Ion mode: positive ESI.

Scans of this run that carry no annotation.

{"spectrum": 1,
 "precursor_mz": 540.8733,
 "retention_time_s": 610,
 "mzs": [200.952,226.951,336.927,327.198,328.205,404.918,216.925,343.141,404.935,487.804,336.948,330.848,338.969,232.920,294.928,200.984,311.039,268.934],
 "intensities": [100.0,90.8,74.0,42.4,39.1,36.6,25.3,19.6,19.2,18.9,17.8,17.1,17.1,16.7,16.7,16.0,16.0,15.7]}

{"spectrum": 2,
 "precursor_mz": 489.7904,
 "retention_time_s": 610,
 "mzs": [288.924,226.953,216.921,317.925,218.920,220.935,316.971,430.794,354.951,396.936,302.174,404.879,359.228,236.928,269.809,293.045,330.920,355.910],
 "intensities": [100.0,96.7,72.4,38.2,29.6,29.0,28.3,28.3,27.6,27.0,26.3,23.7,22.4,21.7,21.7,21.7,21.7,21.7]}

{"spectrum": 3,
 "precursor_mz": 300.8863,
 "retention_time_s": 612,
 "mzs": [245.117,216.934,214.932,245.139,213.130,299.088,222.939,258.993,218.869,235.133,283.260,241.002,209.091,243.227,242.142,233.905,221.187,223.919],
 "intensities": [100.0,51.3,46.9,42.6,31.3,30.4,28.7,28.7,25.2,25.2,25.2,24.4,23.5,23.5,22.6,21.7,20.9,20.9]}

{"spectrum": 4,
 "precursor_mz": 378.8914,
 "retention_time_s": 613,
 "mzs": [337.975,195.121,296.939,208.885,236.875,270.887,215.900,236.894,295.928,226.890,304.945,319.951,195.171,250.079,263.009,254.126,278.917,251.878],
 "intensities": [100.0,50.5,49.1,30.1,28.3,21.9,20.4,18.3,18.3,16.8,16.5,15.8,14.3,13.3,12.5,11.8,11.8,11.1]}

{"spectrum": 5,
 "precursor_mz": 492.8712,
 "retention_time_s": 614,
 "mzs": [288.920,220.930,226.951,356.904,395.002,200.954,309.008,424.918,361.026,216.918,376.835,466.003,279.966,258.990,472.779,372.940,431.264,362.039],
 "intensities": [100.0,44.3,37.1,26.8,25.4,16.8,16.8,15.7,15.4,14.6,14.6,13.6,12.9,12.5,11.8,11.4,11.4,11.1]}

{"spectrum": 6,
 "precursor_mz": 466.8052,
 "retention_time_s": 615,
 "mzs": [283.177,226.954,330.917,388.908,220.932,262.929,396.925,436.362,378.907,431.248,206.884,210.184,260.873,357.932,397.050,332.807,365.833,246.115],
 "intensities": [100.0,86.4,54.4,40.0,39.2,35.2,35.2,31.2,30.4,29.6,28.8,28.8,28.8,28.8,28.0,27.2,26.4,25.6]}

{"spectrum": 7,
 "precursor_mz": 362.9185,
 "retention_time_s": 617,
 "mzs": [226.956,307.261,226.061,199.930,281.074,361.241,303.027,295.885,200.896,212.130,254.885,224.836,226.072,264.921,281.110,201.113,238.897,278.948],
 "intensities": [100.0,12.8,11.5,7.6,7.6,7.4,7.2,6.7,6.5,6.5,6.5,6.3,6.3,6.3,6.3,6.1,6.1,6.1]}

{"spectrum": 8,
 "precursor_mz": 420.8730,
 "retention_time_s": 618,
 "mzs": [216.922,226.950,226.959,225.055,284.957,282.905,300.909,376.116,195.122,233.072,244.157,289.792,201.163,279.969,340.964,288.964,344.998,219.932],
 "intensities": [100.0,97.0,97.0,51.9,47.4,43.6,30.8,28.6,27.1,24.8,24.8,24.8,24.1,24.1,23.3,22.6,22.6,21.8]}

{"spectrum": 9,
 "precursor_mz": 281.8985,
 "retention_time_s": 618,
 "mzs": [280.097,250.175,202.051,280.148,279.094,221.083,214.930,221.069,227.109,262.223,222.065,223.042,199.033,203.052,248.107,280.123,243.046,249.191],
 "intensities": [100.0,38.5,31.8,23.4,18.0,15.1,14.2,13.8,13.8,13.4,13.0,13.0,12.5,11.7,10.9,10.9,10.5,10.5]}

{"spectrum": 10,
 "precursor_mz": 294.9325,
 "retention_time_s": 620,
 "mzs": [226.951,225.052,203.069,254.874,293.193,293.106,263.098,265.014,265.206,206.087,227.968,227.001,244.025,264.272,244.978,201.096,203.105,242.965],
 "intensities": [100.0,55.3,27.2,14.6,11.6,9.2,7.8,7.6,7.6,7.3,7.3,7.0,7.0,7.0,6.7,6.2,6.2,6.2]}

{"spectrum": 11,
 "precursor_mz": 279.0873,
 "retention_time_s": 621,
 "mzs": [201.044,219.056,202.050,203.068,211.932,198.884,222.967,221.012,202.993,205.083,220.075,250.202,207.209,238.046,262.138,277.085,199.024,203.017],
 "intensities": [100.0,53.4,16.2,9.8,8.0,7.3,7.3,6.9,6.7,6.2,6.0,6.0,5.8,5.8,5.8,5.8,5.5,5.5]}

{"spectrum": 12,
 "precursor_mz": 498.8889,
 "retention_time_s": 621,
 "mzs": [226.953,362.925,225.052,283.172,293.037,226.982,294.941,262.944,362.940,283.187,227.953,226.051,361.024,497.385,257.243,358.965,304.955,430.916],
 "intensities": [100.0,32.4,24.6,14.7,14.3,11.5,10.4,9.1,8.0,7.4,7.3,6.9,6.9,6.5,6.4,6.2,5.7,5.5]}

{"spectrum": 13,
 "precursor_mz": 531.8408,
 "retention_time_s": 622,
 "mzs": [226.949,200.947,489.803,336.927,329.216,262.924,288.948,471.796,198.955,194.931,298.873,225.050,398.895,304.961,489.894,284.952,405.852,265.047],
 "intensities": [100.0,51.5,43.8,29.6,29.2,26.3,21.9,21.9,21.2,16.8,16.8,15.7,15.3,15.0,14.6,13.1,13.1,12.8]}

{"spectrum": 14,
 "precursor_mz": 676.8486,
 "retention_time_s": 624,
 "mzs": [226.951,200.953,336.937,540.882,284.963,362.931,663.448,406.956,225.056,242.934,242.926,430.904,472.894,272.946,404.916,443.892,221.926,294.939],
 "intensities": [100.0,57.2,18.3,18.0,17.7,17.4,16.8,16.2,15.3,15.3,15.0,14.7,13.5,13.1,13.1,13.1,12.2,12.2]}

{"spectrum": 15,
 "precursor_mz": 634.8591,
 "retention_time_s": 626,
 "mzs": [226.953,362.929,430.908,232.907,430.932,225.054,531.856,294.937,397.885,198.957,424.902,200.950,300.896,304.892,336.932,284.934,288.918,415.889],
 "intensities": [100.0,58.8,24.2,16.0,15.0,14.0,11.3,11.1,10.4,10.1,9.9,9.7,9.6,8.6,8.6,8.4,8.1,8.1]}

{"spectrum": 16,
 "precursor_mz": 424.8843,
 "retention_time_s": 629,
 "mzs": [245.118,239.149,288.921,220.940,203.073,246.117,195.123,245.159,263.133,245.144,331.922,293.039,318.690,226.949,312.857,247.907,288.972,321.047],
 "intensities": [100.0,37.8,26.6,14.1,13.0,11.0,8.5,6.6,6.2,6.1,5.8,5.7,5.6,5.5,5.3,4.3,4.3,4.2]}

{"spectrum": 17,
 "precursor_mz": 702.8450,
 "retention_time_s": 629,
 "mzs": [226.950,430.909,362.927,362.931,498.900,387.989,306.880,336.925,227.895,353.885,361.019,700.905,284.939,341.244,200.972,270.713,565.787,655.836],
 "intensities": [100.0,38.1,18.1,13.6,10.8,10.1,8.4,8.1,7.3,7.3,6.9,6.7,6.2,6.2,6.1,6.1,6.1,6.1]}

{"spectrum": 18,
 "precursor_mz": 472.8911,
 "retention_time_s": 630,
 "mzs": [200.946,200.956,294.909,226.954,294.924,381.801,287.820,442.895,208.888,446.819,226.887,307.823,301.821,361.026,288.925,240.152,277.087,227.213],
 "intensities": [100.0,90.2,86.1,84.4,57.2,49.7,32.4,31.2,30.1,29.5,28.9,26.0,25.4,24.3,23.7,22.0,22.0,20.8]}

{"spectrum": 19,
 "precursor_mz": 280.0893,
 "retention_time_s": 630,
 "mzs": [201.047,219.058,250.172,203.069,202.054,238.045,203.087,236.033,241.966,205.012,278.215,225.079,250.154,201.090,223.033,204.033,195.995,213.018],
 "intensities": [100.0,27.1,22.4,17.0,16.5,14.9,13.7,9.9,9.0,7.8,7.8,7.5,6.8,6.6,6.6,6.4,5.9,5.9]}

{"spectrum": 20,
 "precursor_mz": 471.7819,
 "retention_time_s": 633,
 "mzs": [200.951,226.951,294.914,469.342,225.049,198.950,294.929,222.863,254.892,346.882,288.921,222.876,469.310,200.968,322.948,288.800,441.870,239.794],
 "intensities": [100.0,52.6,41.4,33.4,30.8,20.7,20.3,18.8,18.4,18.4,16.5,15.4,15.4,12.8,12.8,12.4,12.4,12.0]}

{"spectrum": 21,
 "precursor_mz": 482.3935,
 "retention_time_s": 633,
 "mzs": [283.183,278.900,278.887,387.980,346.881,447.901,353.903,414.103,199.962,458.919,208.096,258.934,263.881,301.813,377.971,401.090,215.213,299.056],
 "intensities": [100.0,28.9,26.4,22.6,21.2,18.3,17.8,17.8,16.3,16.3,15.9,15.9,15.9,15.4,15.4,15.4,14.9,14.9]}

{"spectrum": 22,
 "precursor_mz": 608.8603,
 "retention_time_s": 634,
 "mzs": [226.954,336.924,404.917,198.953,242.921,225.051,232.908,220.931,540.900,335.027,200.955,289.947,336.942,243.939,378.828,281.904,412.884,200.943],
 "intensities": [100.0,79.4,39.7,20.3,19.4,18.4,16.7,15.7,15.7,13.5,13.2,13.2,13.2,13.0,13.0,12.5,11.8,11.5]}

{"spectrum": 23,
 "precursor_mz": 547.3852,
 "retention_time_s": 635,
 "mzs": [305.137,306.143,226.950,489.810,336.798,225.055,471.793,211.029,323.151,381.807,225.067,305.197,485.845,254.897,288.918,416.914,318.799,305.964],
 "intensities": [100.0,35.0,32.5,18.2,12.6,12.0,11.2,10.4,9.7,9.7,8.7,6.8,6.5,6.1,6.1,6.1,5.9,5.7]}

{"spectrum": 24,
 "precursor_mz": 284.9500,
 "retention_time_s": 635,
 "mzs": [197.038,229.900,269.242,254.043,283.280,198.957,212.123,266.144,205.064,235.093,231.018,249.194,278.961,283.146,245.117,255.105,225.058,244.896],
 "intensities": [100.0,100.0,85.8,82.9,80.0,77.2,77.2,77.2,74.3,74.3,71.4,71.4,71.4,71.4,68.6,68.6,65.7,65.7]}

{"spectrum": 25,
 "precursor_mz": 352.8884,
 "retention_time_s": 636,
 "mzs": [226.891,309.943,208.884,268.901,323.218,284.950,245.126,262.099,263.926,256.972,222.882,285.940,305.109,199.913,207.877,243.901,254.985,274.147],
 "intensities": [100.0,98.2,58.1,44.7,34.8,32.2,31.2,31.2,30.3,28.6,27.7,26.8,26.8,25.9,25.9,25.9,25.9,25.9]}

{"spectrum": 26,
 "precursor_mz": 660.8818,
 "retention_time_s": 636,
 "mzs": [226.953,272.947,225.050,198.958,225.070,482.920,362.942,200.953,493.804,459.293,524.913,526.847,241.019,377.896,456.976,238.081,314.974,400.783],
 "intensities": [100.0,19.2,15.2,14.5,14.2,13.5,13.2,11.7,11.7,11.0,10.7,10.2,9.7,9.7,9.7,9.5,9.2,9.2]}

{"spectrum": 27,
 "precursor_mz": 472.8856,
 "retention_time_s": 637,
 "mzs": [200.955,226.952,292.905,254.891,470.332,308.918,270.980,269.962,242.923,198.899,230.941,338.797,285.014,197.898,275.909,322.998,470.382,222.887],
 "intensities": [100.0,57.1,24.6,21.8,21.4,21.0,20.2,17.9,16.3,14.3,14.3,14.3,13.5,13.1,13.1,13.1,13.1,12.7]}

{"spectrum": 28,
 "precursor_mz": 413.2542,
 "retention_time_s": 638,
 "mzs": [226.951,210.907,272.913,345.076,299.922,232.910,225.054,343.212,216.917,387.986,286.147,300.994,367.849,240.926,288.088,329.195,367.069,387.970],
 "intensities": [100.0,34.7,32.6,32.0,29.9,27.9,27.2,26.5,25.9,25.2,23.1,22.5,22.5,21.8,20.4,20.4,20.4,20.4]}

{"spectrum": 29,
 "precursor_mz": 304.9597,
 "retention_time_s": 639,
 "mzs": [245.119,286.145,234.158,209.082,303.112,227.146,276.087,247.113,237.914,287.135,222.935,209.113,240.924,267.151,264.087,246.127,278.136,243.122],
 "intensities": [100.0,25.0,19.8,17.0,14.1,13.7,13.7,12.7,12.3,12.3,10.9,9.9,9.9,9.9,9.4,8.0,7.1,6.6]}

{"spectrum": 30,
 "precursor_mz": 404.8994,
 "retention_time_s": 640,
 "mzs": [200.954,195.121,267.922,264.939,267.099,288.929,281.909,276.896,284.924,199.993,254.905,337.949,216.941,228.204,266.983,279.165,323.956,225.056],
 "intensities": [100.0,71.8,62.0,32.5,31.9,29.4,26.4,25.8,22.7,19.6,19.6,19.6,19.0,19.0,19.0,19.0,19.0,18.4]}

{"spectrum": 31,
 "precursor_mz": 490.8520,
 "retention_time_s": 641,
 "mzs": [288.920,226.953,206.912,216.924,242.916,423.001,226.939,225.054,356.903,336.927,216.937,331.919,226.987,446.817,200.942,218.910,376.992,394.991],
 "intensities": [100.0,50.6,34.1,33.5,33.5,33.5,27.1,25.9,24.7,24.1,22.9,22.9,22.4,22.4,21.8,21.2,20.6,20.6]}

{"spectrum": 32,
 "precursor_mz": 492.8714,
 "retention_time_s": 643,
 "mzs": [288.923,226.953,288.947,356.910,331.926,327.014,356.897,225.059,355.017,293.043,220.937,465.994,232.910,405.944,336.925,357.148,467.362,490.255],
 "intensities": [100.0,46.1,30.0,22.9,20.7,18.2,13.9,13.6,13.4,13.2,11.8,10.9,10.7,10.7,10.2,8.2,8.2,8.2]}

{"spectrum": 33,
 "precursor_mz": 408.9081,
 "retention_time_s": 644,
 "mzs": [195.123,339.031,272.944,273.948,225.047,365.978,226.883,270.988,288.920,359.373,379.815,359.997,340.012,198.185,226.962,357.816,395.185,369.993],
 "intensities": [100.0,31.1,28.9,26.7,26.2,20.0,15.1,15.1,15.1,15.1,15.1,14.7,14.2,13.8,13.8,13.8,13.8,13.3]}

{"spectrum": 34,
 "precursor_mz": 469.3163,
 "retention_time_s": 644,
 "mzs": [283.177,200.951,245.115,226.955,262.921,294.921,216.918,227.051,232.910,267.229,194.932,246.122,258.894,367.705,432.932,308.917,374.745,350.877],
 "intensities": [100.0,50.5,45.1,44.1,36.8,35.3,26.5,25.0,23.5,22.6,22.1,20.1,17.6,17.6,17.6,17.2,17.2,16.2]}

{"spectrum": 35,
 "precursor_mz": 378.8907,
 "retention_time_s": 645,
 "mzs": [195.121,337.974,203.067,252.946,208.880,236.883,206.885,338.978,350.910,333.134,376.968,269.842,280.864,328.094,377.242,311.260,321.146,283.056],
 "intensities": [100.0,58.7,45.2,45.2,43.7,38.1,34.9,33.3,28.6,27.0,26.2,25.4,25.4,25.4,25.4,24.6,24.6,23.8]}

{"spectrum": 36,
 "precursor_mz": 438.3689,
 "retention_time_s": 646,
 "mzs": [239.148,232.906,391.254,324.823,301.219,226.950,204.926,234.893,344.988,238.927,395.044,302.872,254.932,313.250,318.890,361.942,209.162,301.201],
 "intensities": [100.0,29.3,18.8,16.7,16.4,15.2,14.7,14.7,13.8,13.5,13.2,11.7,11.1,10.9,10.9,10.9,10.3,10.3]}

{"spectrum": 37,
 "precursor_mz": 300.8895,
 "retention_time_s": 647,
 "mzs": [245.123,242.972,230.090,283.206,195.023,213.101,243.210,247.247,254.897,230.994,255.859,242.133,254.932,283.264,284.136,240.110,235.913,196.072],
 "intensities": [100.0,22.1,21.4,20.7,19.3,19.3,19.3,19.3,17.9,15.2,15.2,14.5,13.8,13.8,13.1,12.4,10.3,9.0]}

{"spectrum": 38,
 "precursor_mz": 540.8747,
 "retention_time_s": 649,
 "mzs": [200.952,336.928,226.954,225.053,327.201,198.958,267.097,288.924,216.925,338.927,352.907,267.928,284.911,268.932,198.970,379.800,461.815,336.868],
 "intensities": [100.0,74.7,59.3,38.9,36.7,19.0,18.7,17.8,17.5,16.9,16.3,16.0,16.0,15.1,13.0,13.0,13.0,11.4]}

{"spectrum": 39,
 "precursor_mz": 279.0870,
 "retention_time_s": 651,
 "mzs": [201.047,219.055,202.046,202.057,194.925,197.010,209.128,201.087,196.001,203.072,220.055,204.941,204.002,225.127,236.170,219.028,238.048,232.913],
 "intensities": [100.0,40.0,15.3,14.2,9.0,9.0,9.0,8.4,7.9,7.9,7.6,7.4,7.1,7.1,6.8,6.6,6.6,6.3]}

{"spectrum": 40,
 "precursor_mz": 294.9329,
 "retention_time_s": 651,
 "mzs": [226.952,225.050,212.938,220.110,203.122,271.916,237.887,209.011,259.005,195.102,264.272,261.222,215.067,216.104,210.948,223.193,252.936,224.925],
 "intensities": [100.0,71.5,14.2,14.2,12.9,12.9,12.4,12.0,11.6,11.1,11.1,10.7,10.2,10.2,9.8,9.8,9.8,8.9]}

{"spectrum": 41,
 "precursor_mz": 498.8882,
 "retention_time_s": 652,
 "mzs": [226.951,362.926,283.181,226.980,332.920,225.042,225.055,430.911,293.038,338.946,362.868,292.921,294.940,227.009,227.048,440.028,290.102,439.072],
 "intensities": [100.0,14.5,12.1,8.6,5.8,5.1,5.1,4.8,4.4,4.4,4.1,4.0,3.9,3.5,3.3,3.1,3.0,3.0]}

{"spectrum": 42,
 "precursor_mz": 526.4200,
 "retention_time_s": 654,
 "mzs": [226.953,327.205,257.247,469.330,334.933,225.054,254.886,200.950,334.927,509.407,321.814,242.929,388.876,218.921,226.940,225.915,526.423,483.821],
 "intensities": [100.0,88.8,60.1,57.9,54.0,42.7,41.0,37.1,37.1,36.5,33.2,31.5,29.8,28.7,27.0,25.9,25.9,24.7]}

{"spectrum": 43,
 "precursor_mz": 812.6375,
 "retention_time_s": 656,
 "mzs": [197.080,226.950,198.084,796.636,237.114,263.126,430.909,195.110,215.181,217.193,270.978,795.621,229.198,216.921,362.956,200.956,261.109,227.171],
 "intensities": [100.0,33.2,18.0,10.6,9.8,5.5,5.2,5.1,4.9,4.7,4.3,4.3,3.9,3.8,3.8,3.7,3.7,3.6]}

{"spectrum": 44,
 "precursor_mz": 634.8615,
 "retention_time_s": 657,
 "mzs": [226.951,362.928,430.912,288.924,225.054,498.822,521.863,498.902,225.044,228.953,334.986,294.929,226.979,498.921,266.887,198.958,200.955,306.899],
 "intensities": [100.0,61.2,23.7,16.9,12.2,10.1,9.6,8.5,8.4,8.4,8.4,8.2,7.9,7.9,7.6,7.4,7.1,7.1]}

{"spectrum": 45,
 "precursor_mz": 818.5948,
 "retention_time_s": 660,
 "mzs": [226.950,361.027,216.927,198.954,226.965,200.956,200.094,816.759,610.866,227.951,474.861,312.944,362.935,243.938,479.233,294.936,408.928,408.917],
 "intensities": [100.0,17.6,16.5,13.5,13.2,12.1,10.4,9.8,9.6,9.3,9.1,8.7,8.7,8.0,8.0,7.8,7.8,7.2]}

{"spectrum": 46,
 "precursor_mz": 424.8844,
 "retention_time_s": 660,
 "mzs": [245.118,288.922,203.069,239.149,220.934,226.949,246.126,263.125,203.147,226.964,204.072,198.956,218.919,240.164,252.953,356.829,204.919,205.104],
 "intensities": [100.0,54.1,38.7,38.6,34.1,23.0,12.5,11.0,8.7,8.1,6.9,6.3,6.3,6.0,5.6,5.4,5.1,5.1]}

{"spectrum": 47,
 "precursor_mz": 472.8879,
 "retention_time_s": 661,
 "mzs": [200.950,226.956,225.052,294.919,470.329,294.904,292.928,353.807,270.975,336.949,304.961,328.919,377.953,401.344,445.003,320.968,336.928,204.933],
 "intensities": [100.0,53.4,42.0,35.9,34.0,21.0,19.1,18.3,17.9,17.9,16.4,15.3,14.9,14.9,12.6,12.2,12.2,11.8]}

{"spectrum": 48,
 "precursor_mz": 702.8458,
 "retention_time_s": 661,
 "mzs": [226.951,430.912,362.929,498.900,225.053,216.924,226.971,431.910,383.002,472.902,293.039,198.955,457.879,564.999,566.878,281.933,288.921,554.905],
 "intensities": [100.0,53.3,29.0,19.0,14.2,13.1,11.4,9.8,7.8,7.8,6.9,6.7,6.7,6.7,6.7,6.3,6.0,5.9]}

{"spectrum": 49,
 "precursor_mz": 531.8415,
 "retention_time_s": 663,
 "mzs": [226.950,329.221,226.961,489.794,225.056,198.957,361.028,262.924,330.907,200.954,254.898,220.936,288.925,470.802,247.034,468.954,396.867,471.804],
 "intensities": [100.0,80.5,57.5,52.2,51.8,49.1,47.3,35.4,33.6,30.5,26.5,26.1,25.7,24.8,22.6,22.1,21.2,21.2]}

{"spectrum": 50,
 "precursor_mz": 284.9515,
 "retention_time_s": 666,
 "mzs": [245.118,226.987,254.177,244.932,196.958,251.177,198.957,196.055,251.201,195.145,208.096,201.129,209.173,205.049,254.113,219.220,250.180,223.070],
 "intensities": [100.0,46.3,40.0,36.3,35.0,35.0,33.8,32.5,32.5,31.3,31.3,28.8,28.8,27.5,27.5,25.0,25.0,23.8]}

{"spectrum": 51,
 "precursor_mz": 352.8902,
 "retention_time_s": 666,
 "mzs": [226.954,254.971,270.943,217.140,218.921,226.217,236.873,225.093,253.910,254.895,321.204,201.872,226.899,234.165,297.348,194.968,203.085,291.930],
 "intensities": [100.0,40.0,28.0,26.4,25.6,25.6,25.6,24.0,24.0,24.0,24.0,22.4,22.4,22.4,22.4,21.6,21.6,21.6]}

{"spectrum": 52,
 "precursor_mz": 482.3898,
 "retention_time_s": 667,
 "mzs": [283.177,226.943,226.951,239.162,284.178,225.049,283.200,327.085,327.014,276.924,482.396,197.102,425.874,434.985,251.109,363.815,380.929,416.871],
 "intensities": [100.0,30.0,20.5,15.2,13.2,12.6,12.1,11.2,9.7,9.5,8.4,7.7,7.7,7.7,7.5,7.3,7.3,7.3]}

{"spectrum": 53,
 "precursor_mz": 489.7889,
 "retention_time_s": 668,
 "mzs": [226.952,216.923,453.374,225.052,288.922,422.997,225.086,336.950,422.874,423.003,420.886,327.017,227.948,304.886,444.984,422.991,254.979,198.958],
 "intensities": [100.0,41.9,40.0,38.1,34.8,31.9,30.0,29.5,29.1,29.1,28.1,27.6,24.8,24.8,24.3,22.9,21.9,21.4]}

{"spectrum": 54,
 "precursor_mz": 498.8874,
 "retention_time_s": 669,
 "mzs": [226.953,294.937,225.056,361.026,293.036,227.953,362.928,283.176,362.945,226.995,228.957,362.029,430.845,200.949,225.072,486.795,362.868,266.891],
 "intensities": [100.0,19.1,15.1,13.2,9.8,8.2,7.9,7.9,7.9,6.7,6.1,6.0,5.8,5.6,5.1,4.9,4.8,4.6]}

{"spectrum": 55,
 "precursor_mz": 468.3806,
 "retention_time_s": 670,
 "mzs": [283.176,226.960,451.370,362.923,245.123,339.140,414.873,210.130,226.909,339.011,201.122,272.947,328.870,341.199,218.930,226.197,227.218,243.015],
 "intensities": [100.0,25.3,19.0,18.7,17.2,15.7,13.2,12.8,12.5,12.5,12.1,12.1,12.1,12.1,11.7,11.7,11.7,11.7]}

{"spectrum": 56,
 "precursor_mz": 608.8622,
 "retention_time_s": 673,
 "mzs": [336.926,226.952,404.911,472.897,200.958,220.943,394.935,272.948,430.911,322.966,225.056,376.883,268.942,311.036,414.911,472.835,414.987,466.226],
 "intensities": [100.0,76.5,43.6,35.1,21.8,17.9,17.9,14.3,13.8,12.8,11.4,11.4,10.9,10.7,10.7,10.4,10.2,9.9]}

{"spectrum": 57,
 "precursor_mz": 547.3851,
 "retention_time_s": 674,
 "mzs": [305.140,226.951,323.149,489.807,306.146,306.134,336.803,300.891,330.815,522.066,222.113,478.929,225.043,288.926,198.958,200.983,276.934,323.203],
 "intensities": [100.0,39.3,39.3,14.3,13.4,11.7,8.6,8.5,8.0,7.6,7.1,7.0,6.5,6.1,6.0,6.0,5.4,5.4]}

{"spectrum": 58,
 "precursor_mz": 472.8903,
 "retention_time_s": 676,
 "mzs": [200.952,294.922,336.931,226.950,226.965,225.001,361.024,293.948,456.299,202.870,197.885,290.928,268.905,376.010,377.334,240.886,205.165,356.829],
 "intensities": [100.0,40.5,30.1,16.5,14.2,13.2,12.2,11.6,11.1,10.9,10.6,10.4,10.1,9.9,9.9,9.6,9.4,9.4]}

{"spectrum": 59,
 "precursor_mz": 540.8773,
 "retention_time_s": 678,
 "mzs": [200.953,336.924,226.956,225.063,288.927,198.954,225.066,327.202,404.921,334.806,194.947,404.903,200.974,430.943,294.939,265.049,394.968,330.849],
 "intensities": [100.0,81.0,66.5,31.9,23.6,21.7,20.4,19.8,19.3,18.5,16.6,16.1,15.3,15.0,14.2,13.9,13.9,13.1]}

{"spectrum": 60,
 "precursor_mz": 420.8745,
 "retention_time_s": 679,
 "mzs": [226.954,323.967,216.921,322.964,239.148,355.006,419.234,222.937,225.086,292.168,226.973,270.970,358.801,249.846,364.013,205.119,218.924,227.966],
 "intensities": [100.0,51.9,45.5,36.5,33.3,30.1,24.4,23.7,23.7,23.7,23.1,22.4,22.4,21.8,21.8,21.2,21.2,21.2]}
